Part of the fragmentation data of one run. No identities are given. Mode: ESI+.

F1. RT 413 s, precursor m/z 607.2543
339.6895 / 9
389.1677 / 12
438.1300 / 10
447.2399 / 10
454.1699 / 10
459.1743 / 9
491.2389 / 8
547.2502 / 13
579.2522 / 29
607.2525 / 100

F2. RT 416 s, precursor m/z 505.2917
307.1634 / 22
353.1836 / 41
354.8478 / 2
371.1855 / 14
447.2480 / 7
451.0272 / 8
505.2922 / 100

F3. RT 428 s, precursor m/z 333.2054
123.0463 / 7
149.0576 / 17
163.0700 / 8
175.0751 / 7
189.0887 / 5
191.1116 / 15
205.1255 / 22
227.1373 / 6
245.1560 / 79
287.2050 / 100

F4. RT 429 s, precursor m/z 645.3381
271.1042 / 7
310.1199 / 5
312.1994 / 2
313.1377 / 73
319.7048 / 9
354.1891 / 9
355.1849 / 20
645.3376 / 100

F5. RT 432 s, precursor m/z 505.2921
109.1134 / 5
307.1703 / 43
309.1862 / 9
310.1833 / 8
353.1739 / 16
354.2019 / 9
355.1778 / 8
361.8402 / 4
505.2893 / 100

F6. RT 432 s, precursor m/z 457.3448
97.1036 / 26
135.1223 / 20
175.1435 / 4
193.9445 / 17
283.2672 / 14
393.2020 / 37
410.7584 / 12
411.3645 / 100

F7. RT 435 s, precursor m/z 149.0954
121.0304 / 67
133.0712 / 100

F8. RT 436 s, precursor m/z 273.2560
121.1067 / 25
149.1331 / 34
151.1511 / 24
163.1079 / 20
189.1296 / 21
199.1363 / 21
201.1667 / 38
203.1739 / 22
217.1905 / 22
273.2522 / 100

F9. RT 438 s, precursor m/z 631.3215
299.1224 / 100
354.1770 / 25
355.1879 / 14
510.9865 / 15
631.3125 / 43

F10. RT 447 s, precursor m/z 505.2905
304.3042 / 8
307.1650 / 19
310.1932 / 18
353.1710 / 98
371.1714 / 15
505.2968 / 100

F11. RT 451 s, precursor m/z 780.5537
184.0700 / 100
780.5511 / 64

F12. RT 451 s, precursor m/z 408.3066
81.0186 / 30
206.1515 / 15
220.1608 / 25
221.1703 / 14
222.1829 / 21
236.1678 / 36
250.1749 / 100
250.2139 / 15
266.1720 / 56
336.7242 / 12

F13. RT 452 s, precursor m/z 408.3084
81.0187 / 25
94.0285 / 15
150.0863 / 16
206.1543 / 17
221.1722 / 15
236.1622 / 89
250.1763 / 100
266.1753 / 55
362.3060 / 24
406.2963 / 18

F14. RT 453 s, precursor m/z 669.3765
302.7599 / 5
309.1760 / 15
309.2280 / 5
344.8274 / 3
355.1910 / 100
356.1956 / 10

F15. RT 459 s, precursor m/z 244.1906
83.0902 / 24
107.0879 / 23
125.0969 / 16
163.1494 / 100
173.1367 / 4
181.1507 / 4
216.1257 / 22
216.1930 / 11
227.1464 / 17
244.1932 / 81

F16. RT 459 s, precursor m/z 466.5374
121.1004 / 10
242.2814 / 10
285.1810 / 12
339.2393 / 10
421.3173 / 5
466.5325 / 100

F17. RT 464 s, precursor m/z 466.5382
209.1333 / 8
240.2705 / 5
271.9850 / 3
464.9893 / 12
466.5330 / 100

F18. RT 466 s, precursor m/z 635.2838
375.1607 / 10
402.1400 / 15
445.1891 / 12
459.2097 / 23
460.1864 / 14
477.2344 / 11
501.2233 / 11
547.2949 / 11
575.2531 / 49
635.2860 / 100

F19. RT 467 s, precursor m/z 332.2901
276.7495 / 8
286.1744 / 11
287.1977 / 7
294.8246 / 3
332.2863 / 100

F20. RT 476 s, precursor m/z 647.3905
316.2027 / 100
317.2004 / 27
353.1761 / 55

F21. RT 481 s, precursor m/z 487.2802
322.2434 / 8
351.0301 / 6
353.1765 / 100
353.2161 / 6
354.1657 / 12
355.4239 / 4
356.1289 / 3
356.6543 / 4
371.1899 / 8
487.2742 / 71

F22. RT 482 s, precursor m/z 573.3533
306.8371 / 9
307.1586 / 48
307.1819 / 24
308.3607 / 11
309.2236 / 3
545.3668 / 13
567.5518 / 10
573.3607 / 100

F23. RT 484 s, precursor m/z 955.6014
307.1683 / 30
353.1702 / 73
353.2650 / 24
489.3080 / 100
507.3087 / 25
938.8505 / 5

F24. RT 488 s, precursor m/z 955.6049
307.1672 / 45
353.1702 / 100
353.2276 / 17
354.1848 / 8
371.1963 / 21
395.1982 / 14
489.2949 / 58
490.2929 / 66
613.4661 / 7
614.5055 / 16

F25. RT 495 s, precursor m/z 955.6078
307.1595 / 9
353.1694 / 100
353.2168 / 3
354.1709 / 26
371.1676 / 4
489.2969 / 29
489.5258 / 6
490.3073 / 7
819.4712 / 19
955.6122 / 8

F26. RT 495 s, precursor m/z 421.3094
135.1152 / 21
191.1097 / 21
205.1236 / 16
215.1056 / 22
229.1148 / 13
285.1860 / 100
285.2375 / 8
309.1962 / 9
325.2079 / 20
421.3061 / 84

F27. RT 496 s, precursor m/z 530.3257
307.1661 / 21
308.1624 / 2
309.1787 / 2
353.1702 / 100
353.2460 / 4
354.1664 / 2
371.1739 / 10
489.2969 / 18
489.3632 / 3
507.2893 / 4

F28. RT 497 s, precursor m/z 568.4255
95.0834 / 18
117.0709 / 27
133.1019 / 29
145.1012 / 20
183.1125 / 21
191.1445 / 21
209.1280 / 22
211.1442 / 20
265.1899 / 24
568.4227 / 100

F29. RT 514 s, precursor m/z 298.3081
257.2452 / 33
295.0642 / 7
298.3100 / 100

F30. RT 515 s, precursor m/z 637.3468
199.0521 / 14
307.1738 / 100
308.1678 / 39
325.1841 / 14
353.1741 / 33
353.9232 / 8
501.2288 / 19

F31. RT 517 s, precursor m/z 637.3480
350.1224 / 32
353.1810 / 100
501.2184 / 88
501.2555 / 42

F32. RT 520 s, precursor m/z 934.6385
219.1754 / 38
220.1743 / 37
415.1368 / 59
415.1738 / 100
471.2382 / 75
528.3208 / 33
563.2328 / 39
581.2394 / 31
619.3011 / 62
675.3565 / 30

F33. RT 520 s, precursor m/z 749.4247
107.0467 / 39
231.0909 / 21
365.1936 / 29
415.1757 / 71
471.2437 / 59
527.2970 / 100
563.2258 / 54
580.9056 / 21
637.2838 / 20
675.3548 / 26

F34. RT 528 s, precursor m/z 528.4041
205.1273 / 45
205.1347 / 35
244.7975 / 14
269.1964 / 13
280.7402 / 8
301.2170 / 100
528.4044 / 14

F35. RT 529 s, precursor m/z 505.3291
137.1289 / 12
323.1918 / 17
369.1494 / 7
369.2014 / 100
370.2044 / 5
387.2023 / 10
410.2275 / 12

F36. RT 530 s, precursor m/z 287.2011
143.0320 / 19
149.0546 / 20
163.0779 / 20
168.1562 / 18
175.0771 / 19
191.1070 / 100
205.1249 / 80
217.1266 / 53
243.1490 / 18
269.1968 / 19

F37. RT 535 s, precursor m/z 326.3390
90.9756 / 10
177.1537 / 10
281.2127 / 7
326.3379 / 100

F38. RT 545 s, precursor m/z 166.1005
84.0453 / 7
108.0445 / 2
124.0868 / 52
124.1052 / 7
125.0725 / 15
125.1435 / 1
147.9302 / 4
149.0809 / 2
166.0978 / 100

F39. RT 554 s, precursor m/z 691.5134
224.5207 / 39
519.4047 / 33
691.5123 / 100

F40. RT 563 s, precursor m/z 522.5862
464.8457 / 27
520.4789 / 100

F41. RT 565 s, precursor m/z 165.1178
109.0849 / 3
112.9874 / 12
124.0876 / 24
147.0907 / 9
148.0912 / 17
149.9666 / 4
165.1154 / 100

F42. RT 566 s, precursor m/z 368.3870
341.0547 / 100

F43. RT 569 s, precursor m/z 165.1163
107.0590 / 47
124.0848 / 100
148.0801 / 42
148.1091 / 32

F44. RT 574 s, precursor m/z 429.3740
83.0869 / 9
116.0593 / 8
163.1092 / 15
165.0929 / 32
179.1076 / 11
191.1076 / 21
203.1353 / 9
317.2440 / 15
421.9067 / 7
429.3768 / 100

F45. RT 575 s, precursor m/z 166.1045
84.0456 / 8
124.0875 / 100
125.0729 / 5
125.0907 / 5
147.8608 / 5
148.0857 / 2
149.0837 / 14

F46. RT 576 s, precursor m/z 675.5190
504.4099 / 17
675.5167 / 100

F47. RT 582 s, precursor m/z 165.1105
106.0592 / 5
107.0586 / 10
109.0797 / 6
125.0696 / 8
127.0472 / 9
128.0822 / 2
141.0598 / 5
148.0850 / 21
165.1140 / 100

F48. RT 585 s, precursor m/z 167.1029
82.0244 / 100
91.8768 / 36
125.0990 / 67

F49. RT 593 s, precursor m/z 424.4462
256.2652 / 4
424.4506 / 100

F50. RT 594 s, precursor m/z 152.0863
110.0704 / 17
135.0526 / 17
141.0717 / 15
152.0893 / 100

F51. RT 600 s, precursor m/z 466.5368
114.0634 / 6
363.0001 / 14
466.5339 / 100

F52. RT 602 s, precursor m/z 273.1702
213.1103 / 81
228.2042 / 100

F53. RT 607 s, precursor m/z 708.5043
327.0733 / 21
383.1324 / 8
439.1995 / 40
495.2637 / 42
551.3233 / 39
552.3256 / 12
607.3859 / 23
663.4444 / 100
664.4505 / 18
708.5068 / 68

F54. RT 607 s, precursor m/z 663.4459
251.0457 / 26
327.0760 / 31
349.0898 / 7
383.1432 / 65
439.1949 / 68
440.2045 / 9
495.2625 / 100
551.3222 / 80
607.3874 / 49
663.4460 / 67

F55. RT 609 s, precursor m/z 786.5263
123.0870 / 26
124.0888 / 100
125.0911 / 28
327.0629 / 48
368.9655 / 12
383.1440 / 18
439.1959 / 10
495.2593 / 18
496.2611 / 18
663.4426 / 23

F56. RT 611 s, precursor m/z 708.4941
383.1452 / 34
439.2039 / 35
495.1192 / 18
495.2637 / 98
551.3186 / 77
552.3383 / 29
575.0608 / 17
607.3809 / 91
663.4557 / 75
708.5026 / 100

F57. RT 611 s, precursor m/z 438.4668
242.2532 / 9
340.3638 / 13
438.4632 / 100

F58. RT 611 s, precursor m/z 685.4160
685.4313 / 100

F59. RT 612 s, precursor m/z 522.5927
258.2732 / 4
522.5948 / 100

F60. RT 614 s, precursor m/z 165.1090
82.9574 / 10
124.0841 / 14
147.0914 / 6
165.1101 / 100

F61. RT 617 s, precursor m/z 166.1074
81.0478 / 5
124.0860 / 100
125.0799 / 32
126.0010 / 4
148.0775 / 17
150.0289 / 3

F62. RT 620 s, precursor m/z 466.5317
344.4126 / 10
444.3837 / 6
466.5331 / 100

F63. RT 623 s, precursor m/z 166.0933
87.0116 / 9
120.0853 / 5
124.0898 / 100
133.0805 / 9
149.0839 / 20

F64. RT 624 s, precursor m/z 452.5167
243.1457 / 12
286.0312 / 13
452.5219 / 100

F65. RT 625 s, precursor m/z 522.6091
521.0980 / 5
522.6047 / 100

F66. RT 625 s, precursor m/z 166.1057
84.0473 / 12
124.0884 / 100
125.0689 / 22
125.0874 / 21
126.9241 / 5
147.9856 / 12

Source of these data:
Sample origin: Rosmarinus officinalis
Mass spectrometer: Maxis II qTOF
Study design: 3D molecular cartography of a rosemary plant, mapping metabolite distribution across plant zones and organs (leaf, stem, flower). Samples were taken from numbered zones of one plant, with solvent blanks included.
Setting: plant zone 5
Material: flower
Method: Maxis II qTOF
Title: Rosmarinus officinalis - Rosemary plant - 3D molecular cartography
Keywords: Rosmary, 3d molecular cartography
